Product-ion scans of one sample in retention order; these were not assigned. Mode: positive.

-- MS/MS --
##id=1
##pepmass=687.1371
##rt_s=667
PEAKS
117.097=4
157.109=2
175.137=3
186.129=2
233.178=2
313.201=2
331.211=2
351.227=3
371.243=2
380.248=4
380.750=2
389.253=6
409.268=7
409.770=3
438.289=8
438.789=3
447.294=9
448.298=2
467.310=7
467.812=4
496.331=6
496.833=3
505.335=7
506.338=2
525.351=5
525.854=2
554.373=3
554.874=2
563.375=6
564.380=2
621.418=7
622.421=3
679.461=9
680.463=3
685.455=3
687.137=100

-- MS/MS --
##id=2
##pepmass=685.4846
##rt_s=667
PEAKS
99.087=19
117.097=62
157.109=22
157.128=27
175.138=43
186.129=29
233.178=28
313.202=25
331.213=26
351.227=28
371.243=24
380.248=46
380.749=21
389.253=70
409.269=66
409.771=31
438.290=71
438.793=31
447.294=98
448.298=26
467.310=69
467.812=40
496.332=58
496.834=32
505.335=85
506.339=24
525.352=40
525.854=24
554.374=28
563.376=84
564.381=21
621.417=87
622.422=32
679.460=100
680.461=36

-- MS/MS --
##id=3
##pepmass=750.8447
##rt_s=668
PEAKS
99.087=3
117.097=6
157.126=4
175.138=5
233.179=3
380.250=4
388.244=4
389.253=5
405.248=4
409.270=6
417.266=6
417.768=3
438.290=6
438.792=3
446.289=6
447.294=7
463.289=3
467.308=5
475.307=6
475.807=3
496.331=5
504.330=6
504.831=4
505.333=7
521.329=3
525.353=3
533.349=5
533.854=3
562.370=4
563.375=5
621.416=6
637.415=3
679.459=5
695.454=4
737.500=6
750.847=100

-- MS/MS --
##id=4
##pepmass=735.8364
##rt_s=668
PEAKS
99.086=3
117.096=6
157.128=3
175.138=4
233.179=3
361.221=3
366.235=3
380.249=3
389.253=3
395.254=4
409.271=4
419.263=4
424.275=5
438.290=5
447.294=6
453.295=5
453.797=3
467.309=4
477.302=3
482.316=5
482.817=3
496.332=3
505.335=4
511.338=5
511.839=3
525.350=3
540.357=3
563.379=4
593.386=3
621.418=5
651.428=3
679.460=5
686.802=3
687.139=5
709.469=5
735.836=100

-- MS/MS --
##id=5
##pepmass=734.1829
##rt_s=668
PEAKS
117.097=100
157.127=53
175.137=72
186.128=46
233.177=47
361.222=47
389.253=62
395.255=46
409.269=55
419.262=60
424.273=69
438.289=56
447.294=68
453.295=63
467.312=54
477.305=52
482.314=60
496.330=43
505.335=59
511.337=57
525.351=41
535.345=59
540.356=43
563.378=71
569.382=43
593.389=46
621.420=54
651.428=50
679.459=65
686.802=52
687.138=78
687.471=43
709.470=73
730.831=72
731.166=85
731.498=69

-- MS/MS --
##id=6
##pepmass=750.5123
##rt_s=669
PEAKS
99.087=3
117.097=4
157.127=2
175.138=3
233.178=2
347.207=2
359.225=2
380.248=3
388.244=3
389.254=3
405.248=3
409.270=4
417.267=4
438.291=4
446.288=4
447.294=5
463.291=3
467.311=4
475.309=4
496.331=4
504.329=5
504.830=2
505.336=5
521.331=3
525.352=3
533.350=3
533.852=3
562.371=3
563.378=4
579.373=3
621.418=4
637.413=2
679.460=5
695.457=3
737.501=4
750.513=100

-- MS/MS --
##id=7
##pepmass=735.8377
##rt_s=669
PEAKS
99.087=3
115.081=3
117.097=5
157.127=3
175.138=4
186.130=3
361.221=3
366.233=3
380.248=3
389.253=4
395.255=3
409.271=4
419.264=4
424.275=5
438.292=5
447.296=4
453.295=6
467.311=5
477.306=3
482.317=6
482.819=3
496.334=5
505.335=4
511.338=5
535.347=3
540.358=4
540.859=3
563.377=3
593.388=3
621.423=4
651.430=4
679.459=4
686.804=3
687.141=4
709.472=4
735.838=100

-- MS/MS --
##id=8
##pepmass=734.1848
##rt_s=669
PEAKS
117.098=100
157.128=50
175.138=78
233.179=47
361.223=42
380.250=52
389.255=66
395.254=51
409.269=70
419.266=62
424.274=70
438.293=70
447.295=68
453.296=65
467.311=63
477.307=50
482.316=73
482.819=47
496.335=47
505.337=83
511.337=67
535.347=53
540.357=63
563.377=57
569.380=50
593.386=38
621.419=66
651.430=62
679.462=74
686.803=56
687.134=64
687.472=50
709.472=75
730.832=46
731.166=84
731.501=39

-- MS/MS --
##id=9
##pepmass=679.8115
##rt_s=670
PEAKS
87.051=20
99.088=22
115.082=16
117.097=73
157.110=17
157.127=32
175.138=58
186.128=25
233.178=35
313.204=22
331.212=23
351.228=21
371.244=23
380.250=46
389.253=59
409.270=63
409.772=20
429.284=17
438.289=61
438.794=30
447.294=100
448.299=19
467.312=53
467.813=17
496.333=50
496.834=22
505.336=87
506.339=20
525.353=37
554.372=24
563.378=72
583.394=18
621.419=77
622.424=18
677.416=18
677.451=17

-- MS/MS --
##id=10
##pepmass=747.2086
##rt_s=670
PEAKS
99.086=51
117.097=100
157.128=44
175.138=82
186.129=49
233.178=48
380.248=51
388.246=53
389.252=64
405.248=57
409.268=67
417.267=72
438.289=65
446.288=91
447.294=95
467.310=67
475.309=85
475.812=47
496.333=77
504.328=83
505.338=90
521.332=55
525.353=56
533.350=88
554.373=43
562.372=72
563.379=66
579.372=46
621.420=77
637.413=51
679.458=88
695.454=57
737.506=80
744.490=43
745.169=54
745.503=53

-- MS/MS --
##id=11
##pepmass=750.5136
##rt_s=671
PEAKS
99.087=3
115.082=2
117.098=5
157.128=2
175.138=3
186.129=3
380.249=3
388.247=3
389.254=3
405.248=3
409.270=4
417.267=4
438.292=4
446.289=5
446.790=3
447.294=4
463.290=2
467.311=4
475.308=4
496.335=3
504.330=4
504.832=2
505.337=4
521.333=2
525.351=2
533.349=3
533.853=2
562.370=3
563.380=4
591.393=2
621.421=4
637.414=3
679.463=4
695.458=3
737.504=4
750.514=100

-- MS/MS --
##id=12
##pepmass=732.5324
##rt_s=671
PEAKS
99.087=42
117.097=100
157.128=54
175.138=75
186.130=39
366.237=36
380.251=54
389.254=59
395.255=62
409.271=56
419.265=64
424.275=65
438.291=73
447.296=77
453.297=81
453.798=43
467.311=65
477.306=46
482.317=86
482.818=49
496.332=60
505.337=63
511.340=76
525.356=36
535.347=41
540.360=49
554.372=36
563.378=64
569.383=48
593.390=39
621.419=76
651.431=47
679.460=67
686.804=46
687.140=43
709.472=64

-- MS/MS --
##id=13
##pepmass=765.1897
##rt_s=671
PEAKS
99.087=3
117.098=6
157.128=3
175.137=4
186.130=4
233.179=3
313.203=4
380.251=3
381.236=4
389.252=5
409.270=4
410.259=5
438.292=5
439.284=5
439.784=3
447.295=5
467.309=5
467.807=3
468.301=4
496.329=3
497.320=4
497.819=3
505.340=5
507.317=3
525.350=4
526.345=5
555.367=4
563.382=4
565.356=3
621.421=5
679.459=4
681.441=3
737.502=5
739.486=3
762.022=3
765.190=100

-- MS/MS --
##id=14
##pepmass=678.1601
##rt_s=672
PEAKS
99.088=14
115.081=13
117.098=43
157.127=15
175.138=29
233.179=19
313.201=13
331.214=15
351.230=14
371.245=12
380.249=28
389.254=35
409.272=37
409.772=13
438.292=39
438.796=15
447.295=54
448.300=10
467.312=44
467.815=17
487.322=11
496.330=26
496.838=12
505.337=51
525.356=22
525.854=15
554.373=13
563.378=39
564.382=13
621.419=33
674.448=24
674.701=100
674.952=96
675.205=68
675.454=35
675.704=17

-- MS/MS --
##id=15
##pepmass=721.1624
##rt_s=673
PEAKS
117.097=5
157.126=3
175.138=5
373.241=5
375.234=3
380.250=4
389.254=5
402.259=4
409.269=4
431.282=6
433.276=4
438.290=5
447.293=6
460.303=6
460.806=3
467.308=5
467.812=3
489.325=5
489.823=3
491.319=4
496.331=4
505.334=4
518.345=4
525.354=4
547.362=3
549.361=4
563.379=5
607.407=3
621.418=4
665.446=3
679.463=5
701.478=6
701.814=6
702.151=4
718.726=3
721.162=100

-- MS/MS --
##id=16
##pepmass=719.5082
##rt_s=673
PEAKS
117.097=54
175.138=46
233.179=34
375.238=25
380.250=22
389.254=33
402.261=32
409.272=34
431.281=37
433.280=36
438.288=34
447.293=42
460.304=39
460.802=23
467.313=32
467.812=26
489.326=37
491.322=36
496.332=27
505.338=36
518.346=27
525.355=26
547.368=31
549.361=28
563.377=38
607.405=25
621.419=44
665.444=27
679.462=40
701.474=32
701.810=28
716.154=63
716.490=100
716.824=64
717.159=32
717.488=36

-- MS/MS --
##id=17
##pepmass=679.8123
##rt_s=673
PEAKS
87.050=23
99.087=23
108.091=19
115.081=27
117.097=69
157.109=22
157.127=34
175.137=55
186.129=21
233.180=38
313.202=26
331.213=29
351.227=25
371.245=26
380.250=47
389.253=68
409.270=62
429.284=21
438.291=63
438.793=17
447.294=100
448.298=17
467.310=65
467.812=17
496.332=56
505.336=85
525.352=34
525.857=18
554.376=24
563.377=73
583.397=17
621.415=66
622.426=20
677.219=19
677.409=26
677.459=27

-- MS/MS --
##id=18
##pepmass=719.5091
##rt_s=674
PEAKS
99.086=41
115.081=39
117.097=97
157.129=39
175.139=80
233.179=41
375.238=60
380.251=45
389.254=65
402.261=59
409.269=52
431.282=66
433.279=63
438.291=76
438.790=34
447.295=100
460.304=59
460.804=39
467.310=70
467.812=35
489.324=77
491.323=45
496.332=50
505.336=68
518.343=66
547.363=34
549.363=67
554.374=36
563.378=63
607.401=59
621.423=62
665.444=56
679.461=68
716.154=66
716.489=88
716.825=72

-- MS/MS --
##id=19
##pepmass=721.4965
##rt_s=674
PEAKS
117.097=6
175.138=6
373.240=4
375.239=4
380.250=5
389.254=5
402.263=7
402.765=4
409.269=5
431.283=5
433.278=6
438.290=7
438.791=4
447.294=6
460.303=6
460.807=4
467.312=7
467.813=4
489.323=7
489.826=3
491.320=5
496.332=6
505.337=6
518.345=6
525.352=5
547.366=5
549.360=4
563.378=5
576.385=4
607.401=4
621.420=5
665.444=6
679.461=7
701.478=3
701.816=5
721.496=100

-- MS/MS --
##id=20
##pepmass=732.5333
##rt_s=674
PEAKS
87.051=40
117.097=100
157.127=49
175.137=75
233.179=41
361.223=41
366.234=43
380.249=42
389.252=61
395.254=60
409.270=56
419.264=64
424.275=78
438.290=80
447.295=76
453.296=86
453.795=42
460.304=44
467.312=79
467.814=44
477.304=49
482.316=82
482.817=41
496.335=52
505.335=63
511.337=70
525.353=39
540.361=65
563.379=60
593.387=58
598.400=39
621.417=77
651.430=60
679.459=69
706.486=40
709.472=67

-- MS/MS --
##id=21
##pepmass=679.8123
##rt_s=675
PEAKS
87.051=19
99.087=27
108.092=19
117.097=62
157.110=19
157.127=34
175.138=58
186.128=26
233.179=37
313.203=30
331.212=26
351.228=23
371.243=28
380.250=51
389.253=72
409.270=70
409.771=20
438.290=72
438.792=22
447.294=100
448.299=21
467.310=64
467.812=28
496.332=60
496.834=23
505.336=77
506.340=20
525.354=31
554.373=29
563.376=72
564.379=21
621.419=88
622.424=19
677.213=24
677.409=32
677.457=29

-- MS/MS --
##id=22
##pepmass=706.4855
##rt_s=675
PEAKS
117.097=8
157.109=4
175.138=5
186.128=5
233.179=4
313.201=5
380.250=8
380.750=4
389.251=10
409.270=10
409.772=4
438.290=13
438.790=5
447.294=12
467.311=9
467.812=4
496.331=9
496.833=5
505.335=7
525.352=6
525.856=5
554.370=4
563.378=7
621.418=8
679.459=10
680.465=4
686.806=32
687.138=31
687.474=15
687.809=8
702.817=4
702.978=5
703.228=9
703.478=10
703.732=5
706.485=100

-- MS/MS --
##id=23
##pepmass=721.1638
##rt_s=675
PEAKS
115.081=2
117.097=5
157.127=2
175.138=4
186.129=2
373.241=3
375.240=3
380.249=3
389.254=3
402.262=4
409.270=4
431.284=6
431.783=3
433.281=4
438.289=5
438.794=2
447.295=5
460.304=6
467.311=5
467.809=2
489.325=5
489.826=3
491.322=3
496.333=4
505.336=4
518.346=4
525.353=3
547.366=3
549.362=3
563.375=4
607.405=3
621.419=4
665.444=4
679.462=4
680.469=2
721.162=100

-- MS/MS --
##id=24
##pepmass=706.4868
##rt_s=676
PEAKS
87.051=3
117.097=9
157.127=4
175.138=5
186.130=5
233.179=5
351.228=4
371.243=3
380.249=7
389.254=8
409.271=9
409.772=4
438.290=12
438.794=6
447.294=9
448.298=4
467.313=11
467.812=5
496.333=8
496.837=5
505.335=9
525.351=6
525.856=4
554.373=5
563.377=7
621.420=10
679.462=9
680.466=4
686.805=22
687.140=23
687.475=11
687.810=6
702.976=3
703.227=6
703.479=6
706.487=100

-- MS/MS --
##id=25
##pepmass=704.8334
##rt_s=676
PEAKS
87.052=6
117.097=14
157.127=7
175.138=14
186.129=8
226.957=7
233.181=7
371.242=6
380.249=9
389.253=12
409.271=15
438.291=15
438.792=8
447.295=18
467.311=15
467.813=8
496.334=13
496.833=9
505.335=20
525.353=11
525.854=7
563.379=15
583.391=7
621.419=15
679.462=16
680.466=7
686.805=24
687.140=25
687.474=11
701.479=64
701.816=100
702.150=57
702.483=32
702.820=10
702.978=9
703.229=14

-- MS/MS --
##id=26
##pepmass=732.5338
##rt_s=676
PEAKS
99.087=44
117.097=89
157.128=39
175.138=54
361.224=40
366.234=41
380.249=39
389.254=52
395.253=48
409.269=73
419.266=55
424.275=89
431.282=44
433.279=36
438.290=73
447.295=72
453.294=81
453.795=38
467.310=61
477.305=55
482.317=77
496.334=55
505.338=58
511.337=58
525.352=41
540.358=53
563.379=38
569.379=39
593.389=52
621.419=55
651.429=47
679.461=69
706.154=42
706.487=100
706.823=64
709.475=55

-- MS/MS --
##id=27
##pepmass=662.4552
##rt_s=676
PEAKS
99.087=28
115.083=35
117.097=48
133.091=34
158.970=31
175.137=32
380.253=37
409.269=28
439.275=34
447.295=57
460.304=31
467.309=36
482.314=32
490.307=34
496.330=46
497.323=36
504.333=31
505.334=37
512.329=29
525.353=35
525.850=31
526.348=37
533.352=38
563.365=43
583.398=36
613.407=35
621.416=52
641.930=35
659.203=52
659.445=100
659.694=40
659.935=50
660.196=42
660.443=41

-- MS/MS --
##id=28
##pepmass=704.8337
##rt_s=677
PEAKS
99.088=15
117.097=32
157.127=14
175.138=25
233.179=17
313.202=15
351.229=13
380.249=24
389.254=30
409.270=35
409.773=13
438.291=37
438.790=16
447.295=44
467.312=39
467.816=16
496.333=32
496.835=16
505.339=42
525.353=24
525.856=18
554.375=16
563.377=35
621.419=34
679.459=35
680.465=15
686.805=28
687.141=31
687.474=15
701.482=64
701.815=100
702.151=52
702.482=38
702.817=13
702.978=19
703.230=24

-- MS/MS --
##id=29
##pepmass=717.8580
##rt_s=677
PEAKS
99.087=41
117.098=93
157.127=38
175.138=81
313.203=41
373.241=57
375.238=65
380.249=46
389.251=56
402.260=68
409.270=66
431.283=99
431.785=42
433.280=75
438.290=86
438.792=41
447.294=88
460.304=100
460.806=50
467.312=75
489.322=85
491.319=58
496.333=76
496.832=38
505.337=70
518.344=65
518.845=41
525.353=49
547.368=61
549.361=51
554.373=39
563.377=60
607.402=57
621.419=74
665.445=55
679.459=78

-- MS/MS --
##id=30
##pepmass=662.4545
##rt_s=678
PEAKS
89.066=40
117.097=79
175.138=63
177.119=34
226.955=48
409.272=41
409.774=36
417.263=40
431.280=47
446.289=44
447.290=45
461.295=36
467.307=50
496.328=42
497.324=35
504.325=37
505.337=35
511.334=33
525.355=50
554.870=38
562.374=35
563.373=57
581.352=34
583.395=34
612.416=33
658.954=47
659.192=35
659.452=100
659.695=63
659.936=33
660.188=45

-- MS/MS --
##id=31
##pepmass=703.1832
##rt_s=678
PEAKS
87.051=18
117.097=41
157.108=16
157.128=16
175.138=40
186.129=28
233.179=26
313.202=17
331.214=16
351.227=20
371.243=19
380.249=36
380.752=17
389.254=47
409.270=56
409.770=22
438.291=64
438.792=27
447.294=63
467.311=67
467.814=26
496.332=48
496.833=28
505.337=57
506.340=17
525.353=43
525.854=22
554.374=27
563.380=51
583.394=21
621.420=53
679.460=54
680.465=25
700.218=19
700.469=24
701.479=100

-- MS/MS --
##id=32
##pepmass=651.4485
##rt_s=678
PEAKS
89.065=27
117.097=35
133.090=28
177.119=26
388.248=26
395.250=31
403.257=27
410.260=31
417.269=38
424.279=34
432.275=26
438.289=26
446.285=34
467.310=29
468.304=29
475.310=33
482.315=26
489.323=25
490.315=29
497.324=31
497.826=27
505.323=28
512.330=37
526.341=29
547.363=29
548.351=30
555.372=29
570.374=28
577.382=28
648.446=61
648.931=68
649.184=100
649.431=93
651.441=50

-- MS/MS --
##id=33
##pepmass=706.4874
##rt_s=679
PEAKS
99.087=2
117.098=6
157.109=2
175.138=4
186.129=3
313.201=2
331.215=2
351.228=3
371.243=3
380.250=7
389.254=7
409.270=9
409.772=4
438.292=9
438.793=4
447.296=10
448.299=2
467.312=9
467.814=4
496.332=8
496.834=4
505.337=7
506.341=2
525.353=6
525.857=3
554.375=4
554.876=2
563.378=7
583.394=3
621.421=7
622.425=3
679.463=9
680.464=3
686.807=4
687.137=4
706.488=100

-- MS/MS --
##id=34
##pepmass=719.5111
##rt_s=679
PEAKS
99.087=38
117.098=100
157.128=55
175.138=68
233.179=42
373.242=53
375.236=63
380.249=54
389.253=62
402.263=63
409.270=65
409.772=39
431.283=79
431.786=46
433.280=71
438.291=68
438.794=42
447.295=86
460.304=78
460.804=43
467.311=74
489.325=89
491.322=60
496.334=54
505.337=68
518.346=62
518.849=36
525.355=46
547.365=49
549.363=60
563.376=69
607.406=58
621.420=69
665.446=79
679.462=82
717.739=38

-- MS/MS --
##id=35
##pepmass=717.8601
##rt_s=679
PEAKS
99.087=42
117.097=82
157.128=45
175.138=70
186.129=38
233.178=44
373.241=52
375.239=52
380.248=61
389.255=71
402.262=71
409.271=79
409.772=35
431.283=97
431.786=37
433.281=75
438.292=80
438.793=48
447.295=93
460.305=100
460.805=48
467.311=82
489.325=88
491.321=66
496.334=70
505.335=71
518.346=73
518.846=42
525.357=53
547.364=58
549.363=52
563.381=75
607.405=61
621.419=81
665.447=78
679.461=86

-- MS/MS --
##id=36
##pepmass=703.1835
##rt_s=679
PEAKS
117.098=60
175.138=48
186.129=33
233.179=31
313.202=27
331.212=22
351.228=32
371.245=31
380.249=65
380.753=23
389.254=72
409.271=96
409.773=36
438.291=100
438.793=46
447.296=98
448.299=22
467.312=89
467.814=40
496.332=77
496.837=36
505.337=84
525.353=47
525.855=37
554.376=42
554.879=25
563.380=63
583.396=26
621.421=81
622.425=22
679.461=86
680.466=34
699.970=25
700.217=30
700.472=33
701.484=68

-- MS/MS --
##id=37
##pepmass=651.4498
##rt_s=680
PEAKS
115.081=68
117.098=60
175.143=50
226.960=38
381.232=39
419.260=37
425.274=39
447.291=38
453.299=48
463.291=38
469.297=39
475.310=43
477.307=42
483.310=37
490.321=39
491.325=46
496.335=46
504.329=41
505.334=41
511.346=41
518.347=41
526.338=57
540.361=52
577.377=48
648.102=41
648.443=100
648.938=65
649.180=50
649.439=96
651.457=54

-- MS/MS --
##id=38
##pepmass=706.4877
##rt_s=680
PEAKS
117.097=5
157.108=2
175.138=4
186.129=2
233.179=2
313.202=2
331.212=2
351.229=3
371.245=2
380.250=5
380.752=2
389.255=7
409.270=7
409.773=3
438.291=8
438.794=4
447.295=9
467.312=8
467.815=4
496.334=7
496.836=4
505.338=7
506.341=2
525.354=5
525.856=3
554.375=4
554.876=2
563.378=6
564.381=2
583.397=3
621.420=6
622.424=3
679.462=8
680.466=3
687.140=2
706.488=100

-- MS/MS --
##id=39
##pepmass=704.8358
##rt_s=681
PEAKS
99.087=22
117.098=54
157.109=25
157.128=25
175.139=45
186.130=35
233.180=32
313.203=24
331.212=24
351.228=28
371.245=22
380.250=58
389.255=75
409.271=82
409.774=30
438.292=90
438.793=38
447.296=100
448.301=24
467.312=82
467.813=39
496.331=65
496.834=37
505.338=75
525.354=48
525.855=26
554.376=33
563.378=68
564.381=27
583.397=26
621.421=80
622.421=29
679.463=87
680.463=30
701.818=35
702.151=23

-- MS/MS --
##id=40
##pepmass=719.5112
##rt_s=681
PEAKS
99.088=46
115.082=42
117.097=100
157.128=50
175.138=69
233.180=50
373.241=39
375.237=53
380.249=46
389.255=72
402.263=64
409.272=75
409.771=37
431.282=68
433.282=63
438.291=79
438.792=41
447.296=94
460.306=85
460.810=45
467.311=75
467.814=42
489.328=83
489.827=40
491.322=73
496.333=61
505.335=79
518.347=64
525.355=53
547.367=55
549.363=49
563.379=84
607.405=60
621.422=85
665.446=75
679.462=81

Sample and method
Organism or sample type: Mus musculus
Mass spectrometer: impact
Preparation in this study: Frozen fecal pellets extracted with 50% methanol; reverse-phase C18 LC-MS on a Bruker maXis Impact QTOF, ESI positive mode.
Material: feces
Extract: 50% methanol
Infection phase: post
Method: LC-MS C18 positive ESI, maXis Impact
Time: day 7 post-infection
Health: Chagas disease (infected)
Treatment: Trypanosoma cruzi infection (CL+Luc)
Latitude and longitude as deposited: 32.84 N, 117.26 W
